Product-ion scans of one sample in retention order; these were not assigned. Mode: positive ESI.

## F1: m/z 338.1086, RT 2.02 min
338.107	100
312.929	49
308.911	26
299.901	15
294.918	67
290.896	17
289.101	15
276.911	18
269.924	13
258.964	26
245.077	14
215.023	31
197.010	24
179.001	27
105.033	30

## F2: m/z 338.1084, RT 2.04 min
338.108	100
312.931	32
308.909	17
294.919	43
290.896	12
276.906	13
235.051	15
217.038	14
215.024	21
197.016	19
179.000	13
137.062	13

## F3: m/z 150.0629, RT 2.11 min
106.036	7
105.034	100
95.050	22
89.038	7
78.997	5
77.040	19
60.988	6

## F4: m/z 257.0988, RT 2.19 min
254.952	7
252.959	41
248.941	7
236.949	23
235.948	17
234.951	100
230.930	6
229.071	7
216.944	22
215.025	6
212.922	11
198.932	10
194.948	9
176.939	8
146.999	6
124.991	5
105.032	9
98.988	8

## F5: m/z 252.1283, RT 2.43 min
252.131	4
237.161	29
235.950	8
234.952	100
234.910	4
230.931	4
219.149	34
216.942	15
198.931	14
191.154	21
181.053	4
174.987	5
152.063	5
148.053	4
110.062	5
108.070	15
105.034	5
102.092	5

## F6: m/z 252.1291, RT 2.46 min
252.128	12
239.932	4
237.161	40
235.950	11
234.952	100
232.934	5
219.150	51
216.942	18
198.932	13
191.155	26
174.985	13
151.073	6
122.084	5
121.076	5
108.068	10
107.060	9
105.035	4
98.976	4

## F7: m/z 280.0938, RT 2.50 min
214.116	3
213.114	20
205.046	6
204.044	56
186.033	15
157.016	4
156.012	46
153.054	3
125.090	10
125.070	4
124.087	100
123.078	3
122.072	8
110.061	7
109.048	5
108.045	62
95.061	5
92.050	42

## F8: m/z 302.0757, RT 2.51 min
248.939	12
211.058	12
185.081	100
183.066	15
177.007	18
170.058	23
169.050	32
167.072	17
161.013	20
158.995	26
154.062	23
153.055	54
143.003	18
128.986	22
116.985	14
110.977	20
98.977	42
97.029	15

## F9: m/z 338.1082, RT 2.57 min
338.108	100
312.928	22
296.921	15
294.917	79
290.900	14
285.059	17
243.059	18
217.076	16
215.024	20
197.011	21
193.047	15
183.081	35
161.067	22
143.052	16

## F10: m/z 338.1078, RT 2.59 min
338.112	100
312.927	31
308.914	24
304.903	15
294.918	66
276.907	25
267.052	19
261.063	43
243.054	25
225.044	20
217.079	43
215.022	16
204.046	20
197.012	28
183.079	36
177.006	18
174.984	15

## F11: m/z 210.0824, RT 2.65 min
208.131	19
184.970	37
176.979	10
175.987	8
174.986	100
158.989	11
158.973	8
156.975	38
151.062	15
150.062	8
149.059	37
142.983	14
138.964	23
133.982	11
120.954	14
105.034	67
95.050	9
84.959	22

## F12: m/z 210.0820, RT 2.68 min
208.139	12
192.996	9
184.969	23
176.983	7
175.983	6
174.986	100
164.071	7
158.991	10
156.973	27
149.060	19
142.985	23
138.963	19
122.970	7
120.953	6
105.034	70
95.052	10
91.055	9
84.960	15

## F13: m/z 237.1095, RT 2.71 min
235.091	5
234.951	100
231.058	7
218.081	5
216.937	16
215.057	9
215.023	10
198.930	12
197.015	7
189.046	5
175.033	5
174.988	5
131.002	8
105.034	30
98.977	5

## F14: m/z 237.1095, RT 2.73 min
235.092	5
234.951	100
216.940	18
215.065	5
215.022	12
198.931	8
197.012	13
185.928	5
179.003	6
147.026	5
139.076	6
131.001	8
126.056	5
105.035	20
98.978	6

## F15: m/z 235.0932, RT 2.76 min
235.094	29
217.076	35
216.941	100
215.059	29
215.020	76
200.924	24
198.929	48
197.011	50
160.993	30
158.927	29
149.012	24
133.062	28
105.033	67
98.976	39
95.088	27

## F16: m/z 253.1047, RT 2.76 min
253.106	6
236.953	10
235.954	4
234.952	100
216.943	12
215.061	3
202.106	4
198.925	5
193.043	3
174.987	9
163.075	4
160.991	4
159.081	3
158.926	4
152.033	3
145.048	6
125.060	3
105.032	4

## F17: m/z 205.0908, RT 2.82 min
205.090	22
189.042	47
183.079	31
181.038	55
174.985	28
163.029	100
161.066	85
156.974	15
148.057	21
145.018	73
139.053	47
137.013	24
135.049	14
126.045	36
119.002	62
113.037	16
100.992	55
84.961	13

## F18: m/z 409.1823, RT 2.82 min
409.185	19
407.189	100
350.184	4
349.184	23

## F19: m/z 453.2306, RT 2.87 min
453.231	100
451.214	71
437.225	3
436.222	16
435.219	68
414.853	2
391.198	5
389.213	2
349.185	2
273.064	2
267.158	2
265.104	2
239.127	3
225.108	3
149.060	4

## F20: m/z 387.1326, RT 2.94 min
387.134	4
250.068	9
249.065	82
232.057	7
231.054	100
214.047	2
213.044	38
195.034	9
193.038	3
175.029	2

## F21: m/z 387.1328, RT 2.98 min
387.134	4
385.221	2
267.075	2
250.067	7
249.065	79
232.058	8
231.054	100
214.047	4
213.043	40
195.034	9
193.038	3
175.027	3
157.018	2

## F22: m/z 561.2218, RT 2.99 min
405.143	5
389.138	4
388.137	20
387.133	100
250.068	7
249.065	81
232.057	5
231.054	53
213.044	17

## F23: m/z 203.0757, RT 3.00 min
193.039	14
187.027	7
185.051	6
175.027	10
171.034	8
161.012	8
157.016	6
152.953	5
144.111	13
143.107	100
141.023	10
123.081	11
109.104	7
109.063	6
99.080	8
98.982	5
95.084	15
81.073	5

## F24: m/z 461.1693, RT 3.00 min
307.092	2
306.094	13
305.090	100
288.083	7
287.080	42
271.116	2
250.069	6
249.065	51
247.085	9
233.076	2
232.057	5
231.055	48
229.077	5
216.123	6
214.050	2
213.044	18
195.034	5
181.052	2

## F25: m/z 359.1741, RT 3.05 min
359.173	3
253.096	4
236.088	8
235.085	100
233.069	15
218.079	6
217.075	82
215.059	10
200.068	3
199.064	35
197.049	3
181.053	9
163.076	4
105.034	3

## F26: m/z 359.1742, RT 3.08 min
253.094	2
236.088	8
235.086	100
233.070	18
218.078	8
217.075	89
215.059	10
200.066	2
199.064	34
197.049	3
181.055	8
163.075	4
105.034	3

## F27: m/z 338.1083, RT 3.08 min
338.108	100
336.147	14
294.915	28
267.055	13
251.080	15
235.085	32
233.068	20
219.107	21
217.076	27
215.024	22
199.064	24
189.047	13
181.084	18
181.050	29
163.071	14
137.060	14
116.988	18
105.033	17

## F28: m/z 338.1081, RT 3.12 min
338.108	100
336.160	26
312.928	34
294.916	43
291.039	21
249.112	41
233.071	55
232.070	31
219.101	22
215.055	21
197.016	19
189.091	23
181.049	92
167.069	81
159.082	21
137.061	21
116.986	36
98.976	51

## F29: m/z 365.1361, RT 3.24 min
365.139	100
363.179	7
363.141	6
351.211	7
349.164	11
285.064	8
275.082	7
257.073	8
249.107	8
247.085	21
231.089	8
229.077	6
225.073	9
213.075	10
195.064	7
181.053	15
167.071	26
151.042	7

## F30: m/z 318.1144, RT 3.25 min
285.101	17
267.088	16
249.114	19
247.084	35
243.092	27
231.092	15
229.074	25
225.080	27
181.050	34
177.054	14
167.071	23
159.080	15
151.039	32
150.063	36
149.059	100
116.986	19
105.035	20
98.975	27

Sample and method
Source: Homo sapiens
MS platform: impact
This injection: clinical group: healthy; material: feces; extract: methanol-water (1:1); method: C18 reverse phase, positive ESI, Bruker Maxis Impact
Dataset: SEED Grants - - Fecal
